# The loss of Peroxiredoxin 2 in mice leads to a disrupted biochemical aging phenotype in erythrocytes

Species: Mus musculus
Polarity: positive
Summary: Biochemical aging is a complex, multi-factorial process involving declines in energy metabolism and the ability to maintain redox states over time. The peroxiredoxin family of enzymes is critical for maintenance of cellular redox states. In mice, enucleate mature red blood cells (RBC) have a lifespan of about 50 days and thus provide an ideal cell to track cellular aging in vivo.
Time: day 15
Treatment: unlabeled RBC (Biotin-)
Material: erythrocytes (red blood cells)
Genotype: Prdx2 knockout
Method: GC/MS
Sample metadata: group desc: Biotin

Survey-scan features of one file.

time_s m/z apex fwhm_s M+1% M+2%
182 233.0 1.7e5 1 - -
182 248.7 7.4e4 2 - -
183 282.1 7.8e4 2 - -
183 203.1 1.5e5 2 - -
184 204.2 2.8e5 1 - -
185 256.6 2.0e5 2 - -
185 265.0 7.6e4 1 - -
186 170.3 9.2e4 2 - -
186 172.0 8.3e4 1 - -
187 244.2 8.8e4 1 - -
187 166.1 1.9e5 1 - -
187 128.4 2.0e5 2 - -
187 114.2 1.1e5 1 - -
187 134.7 8.3e4 3 - -
187 267.1 7.2e4 1 - -
187 159.1 2.0e5 2 - -
187 142.4 1.4e5 3 - -
187 206.4 1.3e5 4 - -
188 186.3 1.3e5 3 - -
188 205.6 7.2e4 4 - -
188 241.3 6.4e4 1 - -
189 152.1 1.8e5 1 - -
189 150.2 1.5e5 1 - -
189 206.1 8.1e4 2 - -
189 129.6 8.0e4 3 - -
190 121.7 6.4e4 1 - -
190 130.6 1.8e5 2 - -
190 267.2 6.7e4 1 - -
191 81.0 1.4e5 2 - -
191 53.1 1.1e5 2 - -
191 179.3 7.1e4 2 - -
191 80.1 6.3e4 2 - -
191 52.1 3.0e5 1 - -
191 137.0 2.9e5 1 16 -
191 115.0 2.9e5 1 - -
191 67.0 2.1e5 1 - -
191 132.0 2.1e5 1 - -
191 150.1 2.1e5 1 - -
191 95.0 1.7e5 1 - -
191 65.1 1.6e5 1 - -
191 51.2 1.6e5 2 - -
191 139.1 1.5e5 1 - -
191 61.1 1.1e5 1 - -
191 79.2 1.1e5 2 - -
191 52.9 9.3e4 3 - -
191 118.0 8.1e4 1 - -
191 141.1 7.8e4 1 - -
191 122.9 6.8e4 2 - -
191 136.1 6.5e4 1 - -
191 90.8 6.2e4 1 - -
191 106.8 1.2e5 2 - -
191 92.2 1.1e5 2 - -
191 105.1 8.4e4 2 - -
191 283.1 7.3e4 2 - -
191 83.2 6.2e4 2 - -
191 258.2 7.4e4 1 - -
191 121.1 7.2e4 2 - -
192 186.4 7.9e4 1 - -
193 53.9 6.1e4 2 - -
194 120.3 9.7e4 2 - -
195 194.5 8.1e4 1 - -
196 100.2 2.3e5 2 - -
196 170.3 7.3e4 3 - -
196 86.8 6.3e4 3 - -
196 132.6 7.2e4 2 - -
197 175.0 1.4e5 1 - -
197 282.2 1.1e5 4 - -
197 151.0 8.0e4 2 - -
197 67.2 6.6e4 2 - -
197 117.1 2.2e5 1 - -
197 158.2 9.5e4 1 - -
197 83.1 7.8e4 2 - -
197 93.1 7.3e4 1 - -
197 114.2 6.5e4 1 - -
198 68.2 1.4e5 1 - -
198 132.6 9.2e4 2 - -
198 194.3 8.9e4 2 - -
198 61.1 6.4e4 3 - -
198 88.1 1.1e5 2 - -
198 99.6 1.0e5 3 - -
199 204.2 1.6e5 2 - -
199 115.2 1.1e5 2 - -
199 241.8 6.8e4 2 - -
200 170.1 1.1e5 5 - -
201 242.2 9.0e4 1 - -
201 99.1 1.6e5 1 - -
201 71.2 1.4e5 3 - -
201 141.8 7.7e4 2 - -
201 104.2 6.7e4 2 - -
201 130.5 1.0e5 2 - -
201 194.3 6.4e4 2 - -
202 133.2 2.2e5 2 - -
202 112.9 1.8e5 1 - -
202 201.4 8.6e4 1 - -
202 200.4 6.7e4 2 - -
202 134.1 6.4e4 2 - -
202 187.3 2.5e5 2 - -
202 202.4 1.9e5 1 - -
202 65.3 1.9e5 2 - -
202 52.1 1.9e5 2 - -
202 67.0 1.5e5 2 - -
202 132.1 1.4e5 2 - -
202 63.1 7.3e4 2 - -
202 128.1 7.3e4 2 - -
202 104.9 7.1e4 2 - -
203 119.1 1.2e5 2 - -
203 282.1 9.7e4 1 - -
203 283.2 7.6e4 2 - -
204 280.7 9.0e4 2 - -
204 51.1 8.6e4 3 - -
204 50.3 7.1e4 2 - -
204 206.3 1.2e5 2 - -
204 65.0 1.8e5 1 - -
204 67.1 1.2e5 2 - -
204 98.2 8.7e4 2 - -
204 141.1 7.8e4 1 - -
204 140.2 7.0e4 1 - -
205 141.4 2.7e5 2 - -
205 99.2 2.5e5 2 - -
205 85.1 1.8e5 2 - -
205 114.1 1.7e5 1 - -
205 53.1 1.2e5 1 - -
205 128.2 9.2e4 2 - -
205 155.0 7.2e4 2 - -
205 242.1 7.5e4 2 - -
205 241.2 1.3e5 1 - -
205 267.0 1.3e5 2 - -
205 249.0 6.2e4 1 - -
206 265.1 6.3e4 2 - -
206 144.4 1.0e5 2 - -
206 120.4 7.9e4 2 - -
206 242.3 6.6e4 1 - -
206 129.2 2.6e5 2 - -
206 65.7 8.1e4 1 - -
207 157.4 2.4e5 2 - -
207 55.1 1.6e5 1 - -
207 173.4 6.4e4 2 - -
207 128.4 1.4e5 2 - -
209 205.8 6.8e4 1 - -
210 158.1 3.0e5 1 - -
210 129.3 2.6e5 2 - -
210 118.1 2.2e5 1 - -
210 170.3 1.9e5 2 - -
210 133.1 1.6e5 1 - -
210 104.2 8.1e4 2 - -
210 79.0 6.7e4 3 - -
210 83.1 6.5e4 2 - -
210 169.5 6.5e4 2 - -
210 171.5 3.0e5 1 - -
210 115.1 2.9e5 1 - -
210 98.0 2.6e5 2 - -
210 132.1 2.5e5 2 - -
210 103.0 1.6e5 1 - -
210 119.1 1.1e5 1 - -
210 159.3 7.2e4 1 - -
210 97.0 1.5e5 2 - -
210 51.1 7.5e4 4 - -
210 237.1 1.1e5 1 - -
211 111.4 1.8e5 1 - -
211 68.2 2.2e5 1 - -
211 110.7 8.3e4 1 - -
211 52.1 1.2e5 1 - -
212 178.1 2.4e5 1 22 -
212 162.1 2.3e5 1 - -
212 151.1 2.2e5 2 18 -
212 63.1 1.2e5 1 - -
213 169.5 2.2e5 2 - -
213 79.0 1.4e5 2 - -
213 187.4 1.3e5 2 - -
213 66.2 1.3e5 3 - -
213 167.7 6.5e4 2 - -
213 221.2 6.2e4 4 - -
213 186.2 2.4e5 1 - -
213 97.0 1.4e5 2 - -
213 51.1 7.2e4 3 - -
213 155.1 2.9e5 2 - -
213 131.1 1.4e5 2 - -
213 88.1 1.2e5 1 - -
213 154.2 1.1e5 2 - -
213 96.1 1.1e5 3 - -
213 81.0 1.1e5 2 - -
213 161.1 1.0e5 2 - -
214 140.2 3.0e5 2 - -
214 83.1 2.5e5 1 - -
214 82.2 1.7e5 1 - -
214 112.2 1.6e5 1 - -
214 65.4 1.3e5 1 - -
214 139.4 1.2e5 2 - -
214 117.1 1.1e5 1 - -
214 67.2 1.0e5 3 - -
214 126.2 9.6e4 1 - -
214 280.6 6.8e4 2 - -
214 93.1 6.6e4 2 - -
215 91.2 7.6e4 1 - -
216 133.2 7.9e4 8 - -
216 67.1 7.6e4 1 - -
217 149.0 1.4e5 1 - -
217 190.2 9.3e4 3 - -
218 143.3 6.1e4 2 - -
218 105.1 3.0e5 2 10 -
